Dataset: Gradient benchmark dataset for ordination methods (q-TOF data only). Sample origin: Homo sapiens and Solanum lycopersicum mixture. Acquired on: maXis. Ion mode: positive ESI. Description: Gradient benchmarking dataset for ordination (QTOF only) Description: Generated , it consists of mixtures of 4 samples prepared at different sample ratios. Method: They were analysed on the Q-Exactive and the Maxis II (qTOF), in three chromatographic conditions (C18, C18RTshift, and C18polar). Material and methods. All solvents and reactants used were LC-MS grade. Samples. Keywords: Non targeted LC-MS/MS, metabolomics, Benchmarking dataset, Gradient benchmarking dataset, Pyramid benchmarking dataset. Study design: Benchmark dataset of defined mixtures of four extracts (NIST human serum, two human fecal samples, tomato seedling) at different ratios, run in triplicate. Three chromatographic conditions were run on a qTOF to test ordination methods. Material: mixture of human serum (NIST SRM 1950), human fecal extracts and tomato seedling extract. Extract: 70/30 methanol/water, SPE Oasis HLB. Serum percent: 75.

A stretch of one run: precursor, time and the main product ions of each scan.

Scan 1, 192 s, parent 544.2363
(215.9712 108), (234.9893 84), (255.2111 202)
(273.2236 125), (274.2215 72), (275.9928 441)
(276.9991 147), (287.9945 72), (289.0013 92)
(378.0229 165), (398.3423 109), (416.3512 1000)
(417.3573 286), (458.3589 84)

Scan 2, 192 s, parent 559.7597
(161.1336 309), (219.0161 315), (237.0290 431)
(255.2112 242), (279.0395 285), (345.0494 275)
(363.0617 741), (389.7060 375), (416.3521 1000)
(417.3571 261), (470.7312 242), (471.2444 233)
(528.7719 293), (536.7554 614)

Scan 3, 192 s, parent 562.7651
(161.1336 226), (177.0065 212), (201.0048 251)
(219.0210 265), (237.0280 408), (255.2118 390)
(279.0371 198), (345.0500 279), (363.0590 469)
(364.0641 180), (416.3531 1000), (417.3537 322)
(528.7682 508), (560.4063 299)

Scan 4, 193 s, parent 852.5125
(100.9510 14), (177.0521 16), (378.0478 14)
(391.9768 14), (622.0218 33), (644.0349 17)
(850.4898 18), (852.5104 1000)

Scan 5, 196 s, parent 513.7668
(97.0288 75), (115.0371 67), (124.1139 89)
(161.1339 246), (174.9895 65), (255.2168 202)
(277.8060 72), (416.3504 304), (417.3607 127)
(442.1939 106), (449.1269 179), (504.7581 84)
(505.2508 110), (513.7648 1000)

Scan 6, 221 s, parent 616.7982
(133.1046 281), (159.1205 247), (161.1285 300)
(177.0565 859), (265.0872 239), (335.1679 289)
(336.1758 263), (339.2175 461), (413.9759 289)
(416.3534 347), (458.1519 239), (477.9767 260)
(540.0106 1000), (616.7947 329)

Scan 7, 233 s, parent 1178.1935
(126.0537 111), (138.0547 167), (144.0639 106)
(167.0336 103), (186.0759 339), (189.0877 144)
(197.0440 99), (204.0868 413), (217.0830 194)
(274.0924 1000), (275.0962 108), (288.1191 125)
(292.1042 265), (366.1352 97)

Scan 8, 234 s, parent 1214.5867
(126.0550 118), (138.0544 82), (144.0656 96)
(167.0360 133), (186.0761 219), (189.0873 93)
(197.0435 130), (204.0861 378), (217.0823 178)
(256.0824 88), (274.0925 1000), (275.0947 106)
(288.1210 88), (292.1023 353)

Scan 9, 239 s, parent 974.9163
(126.0545 276), (144.0620 205), (161.0942 315)
(186.0755 477), (189.0856 540), (197.0430 263)
(204.0916 232), (217.0821 714), (256.0844 202)
(274.0929 1000), (275.0967 206), (288.1182 248)
(292.0986 321), (316.1124 171)

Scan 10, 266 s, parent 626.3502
(414.2992 72), (415.3013 30), (415.9680 27)
(455.9858 22), (477.0026 28), (477.9984 32)
(478.9913 61), (540.0045 40), (541.0094 160)
(542.0098 44), (559.0222 39), (622.0318 51)
(623.0322 1000), (624.0354 366)

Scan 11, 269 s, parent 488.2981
(81.0356 60), (137.0608 51), (169.0601 56)
(197.0793 56), (201.0895 80), (203.1095 59)
(208.0390 66), (229.0861 157), (413.2644 182)
(414.2901 81), (470.2832 71), (471.2795 69)
(488.2930 1000)

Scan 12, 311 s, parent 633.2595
(208.0655 57), (229.0974 101), (255.1141 121)
(256.1165 76), (273.1338 60), (299.1396 1000)
(300.1403 220), (301.1203 147), (326.1212 80)
(327.1297 142), (427.1451 128), (429.1586 126)
(498.2060 76), (633.2520 224)

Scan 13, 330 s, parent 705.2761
(102.0516 50), (555.2034 55), (602.0289 65)
(614.2512 60), (615.2467 103), (628.2639 57)
(644.0215 96), (647.2233 52), (673.2401 64)
(674.2581 161), (675.2536 105), (676.2703 69)
(687.2598 106), (705.2780 1000)

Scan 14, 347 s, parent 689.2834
(497.1841 61), (498.1848 51), (540.0092 52)
(556.1912 42), (557.1931 38), (602.0229 44)
(657.2665 91), (658.2625 299), (659.2654 182)
(660.2649 82), (671.2724 181), (672.2730 94)
(673.2757 69), (689.2816 1000)

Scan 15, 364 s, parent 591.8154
(104.1075 128), (170.9967 62), (177.0065 69)
(184.0744 1000), (189.0073 65), (261.0259 115)
(279.0402 81), (293.0512 202), (311.0666 118)
(317.1747 65), (321.0484 218), (455.0995 89)
(468.3113 170), (469.3120 75)

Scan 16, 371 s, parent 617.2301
(264.9702 252), (282.9822 368), (289.9422 346)
(300.9837 378), (317.1763 276), (335.1885 277)
(393.9636 477), (415.9689 334), (455.9836 391)
(475.9933 358), (477.9911 708), (540.0037 1000)
(558.0180 685), (617.2295 641)

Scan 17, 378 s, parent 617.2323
(264.9678 295), (282.9798 408), (283.0213 618)
(283.9782 86), (300.9926 366), (317.1768 294)
(335.1873 169), (337.2727 259), (357.0117 111)
(375.0329 91), (393.9723 92), (540.0009 206)
(558.0124 115), (617.2281 1000)

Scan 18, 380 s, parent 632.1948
(199.9733 100), (205.9852 122), (298.9513 184)
(311.9559 80), (331.1448 156), (332.1451 136)
(333.1482 1000), (334.1543 329), (335.2614 249)
(336.2653 89), (363.2544 197), (371.9792 219)
(372.9866 309), (374.9877 214)

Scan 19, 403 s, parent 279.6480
(104.1057 269), (125.0002 653), (136.9324 474)
(154.9442 159), (162.9462 154), (166.0627 160)
(172.9539 252), (180.9549 223), (181.0242 250)
(184.0737 1000), (190.9625 405), (198.9678 201)
(216.9774 449), (240.0993 160)

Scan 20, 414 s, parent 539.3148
(86.0967 35), (104.1071 490), (146.9819 174)
(184.0735 129), (240.1007 73), (319.1943 43)
(337.2055 111), (337.2729 192), (473.1996 133)
(474.2012 33), (483.2478 1000), (484.2495 46)
(502.3266 140), (503.3321 38)

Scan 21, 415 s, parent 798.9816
(104.1074 1000), (184.0736 201), (337.2723 73)
(473.1964 75), (483.2493 392), (484.2509 78)
(502.3282 191), (503.3314 49), (520.3437 92)
(539.3181 40), (539.8126 39), (542.3234 252)
(543.3215 46), (558.2858 43)

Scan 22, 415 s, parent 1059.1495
(104.1075 410), (184.0732 62), (483.2475 485)
(484.2531 86), (502.3271 23), (520.3414 84)
(534.3550 48), (539.3095 20), (542.3204 1000)
(543.3249 172), (544.3377 60)

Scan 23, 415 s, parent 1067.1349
(104.1076 392), (184.0737 524), (483.2462 83)
(484.2528 79), (502.3290 70), (520.3391 1000)
(521.3414 391), (522.3468 97), (542.3210 147)
(543.3259 166), (544.3369 545), (545.3406 182)
(1063.6617 95), (1064.6714 83)

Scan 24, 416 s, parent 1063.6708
(104.1077 352), (184.0731 523), (483.2483 256)
(484.2512 77), (502.3227 55), (520.3392 1000)
(521.3425 288), (522.3462 42), (526.3298 46)
(542.3224 484), (543.3261 167), (544.3394 946)
(545.3423 276), (1063.6703 166)

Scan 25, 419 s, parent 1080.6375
(104.1068 314), (146.9812 22), (184.0746 41)
(333.1519 77), (406.1756 41), (507.2488 617)
(508.2526 170), (520.3457 24), (566.3217 1000)
(567.3257 257), (568.3313 101)

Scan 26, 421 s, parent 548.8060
(86.0981 39), (98.9858 41), (104.1070 167)
(158.9978 41), (177.0067 47), (184.0740 1000)
(185.0774 364), (186.0780 129), (228.9814 36)
(317.1807 184), (335.1817 56), (343.1887 56)
(423.1661 32), (546.3472 82)

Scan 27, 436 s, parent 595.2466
(104.1051 127), (182.9981 137), (201.0048 217)
(264.9640 413), (282.9818 472), (283.9929 202)
(295.2008 120), (300.9962 524), (313.2008 231)
(331.2168 156), (357.0214 165), (375.0271 127)
(511.2317 128), (595.2473 1000)

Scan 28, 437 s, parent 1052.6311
(104.1076 115), (184.0734 268), (478.3287 58)
(496.3393 1000), (497.3436 256), (498.3457 44)

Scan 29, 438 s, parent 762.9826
(104.1072 1000), (105.1117 75), (184.0728 167)
(240.0983 62), (313.2739 110), (459.2485 310)
(460.2542 52), (478.2601 56), (478.3293 177)
(496.3413 145), (515.3123 84), (515.8204 73)
(518.3220 194), (534.2861 40)

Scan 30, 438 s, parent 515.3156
(104.1077 565), (146.9816 188), (162.9467 35)
(184.0730 87), (198.9685 43), (216.9795 45)
(240.1009 57), (313.2737 299), (449.1960 54)
(459.2477 1000), (460.2522 34), (478.2625 32)
(478.3294 118), (479.3314 34)
